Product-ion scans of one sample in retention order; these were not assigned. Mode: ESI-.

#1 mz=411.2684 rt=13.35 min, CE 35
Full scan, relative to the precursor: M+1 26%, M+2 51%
mass	I(rel)
78.9184	86
83.9476	83
178.7868	100
269.1389	90
281.7183	83

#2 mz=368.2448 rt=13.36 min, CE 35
mass	I(rel)
70.9059	27
72.0804	25
224.0759	95
296.0964	39
324.0916	100

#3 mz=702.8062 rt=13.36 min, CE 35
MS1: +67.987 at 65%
mass	I(rel)
152.0439	36
164.9270	64
174.9562	63
231.9882	35
293.2678	39
294.8846	66
304.9144	100
323.7744	39
557.0087	40
599.7666	37
692.0284	38

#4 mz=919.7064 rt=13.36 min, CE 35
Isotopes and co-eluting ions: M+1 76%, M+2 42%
mass	I(rel)
609.5089	2
610.5090	3
628.5198	2
741.6042	23
742.6066	100
760.6155	2
874.7025	42

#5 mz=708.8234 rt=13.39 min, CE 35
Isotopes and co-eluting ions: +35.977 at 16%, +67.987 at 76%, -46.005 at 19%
mass	I(rel)
113.8902	38
164.9268	79
174.9560	100
232.9143	58
368.8894	59
472.7666	47

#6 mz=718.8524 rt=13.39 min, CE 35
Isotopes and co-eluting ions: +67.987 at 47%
mass	I(rel)
174.9562	100
179.1308	21
193.0710	18
235.7350	17
242.9436	35
294.7558	17
299.8784	18
310.9300	31
346.1227	18
378.9184	35
405.0573	17
456.6986	20
459.8627	17
464.1854	20
571.9060	18
672.3610	39

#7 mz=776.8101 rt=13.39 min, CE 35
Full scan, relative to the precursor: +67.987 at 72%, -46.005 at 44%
mass	I(rel)
89.8870	47
91.0909	39
131.9877	58
135.8481	67
174.9550	100
413.0327	79
556.9524	78
604.3677	84
728.7557	74

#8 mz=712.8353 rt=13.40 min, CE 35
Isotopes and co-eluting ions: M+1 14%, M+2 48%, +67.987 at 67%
mass	I(rel)
125.0651	12
174.9562	46
175.0140	17
304.9144	100
372.8989	23
440.8896	19
459.0695	13

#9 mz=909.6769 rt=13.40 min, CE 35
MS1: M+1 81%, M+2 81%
mass	I(rel)
102.0269	50
137.9186	74
141.8955	70
144.8570	69
181.0423	82
214.9658	93
427.0598	94
447.8913	93
455.3901	81
546.9347	92
705.2697	100

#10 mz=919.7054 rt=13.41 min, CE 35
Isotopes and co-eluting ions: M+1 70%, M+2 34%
mass	I(rel)
609.5046	1
610.5104	2
628.5209	2
736.0467	1
741.6044	23
742.6066	100
760.6182	1
768.1067	1
873.7004	1
874.7025	43

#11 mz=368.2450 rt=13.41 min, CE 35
mass	I(rel)
183.2281	32
224.0756	100
290.8828	32
296.0965	77
324.0917	97

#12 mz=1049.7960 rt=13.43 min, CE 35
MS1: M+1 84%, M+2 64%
mass	I(rel)
104.8822	53
116.8770	59
121.1630	51
135.8194	67
155.8942	83
159.9842	86
160.0392	69
165.8737	67
168.1156	76
186.0314	71
220.8389	80
328.7773	79
363.9602	97
624.6731	81
631.0600	84
796.6671	100

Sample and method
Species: Homo sapiens
Instrument: Obitrap ID-X Tribrid
Clinical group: deceased body donor
Decomposition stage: Fresh
Material: tibial bone
Time: 2-10 days (fresh, pre-placement)
Method: HILIC, negative ESI, metabolomics
Project: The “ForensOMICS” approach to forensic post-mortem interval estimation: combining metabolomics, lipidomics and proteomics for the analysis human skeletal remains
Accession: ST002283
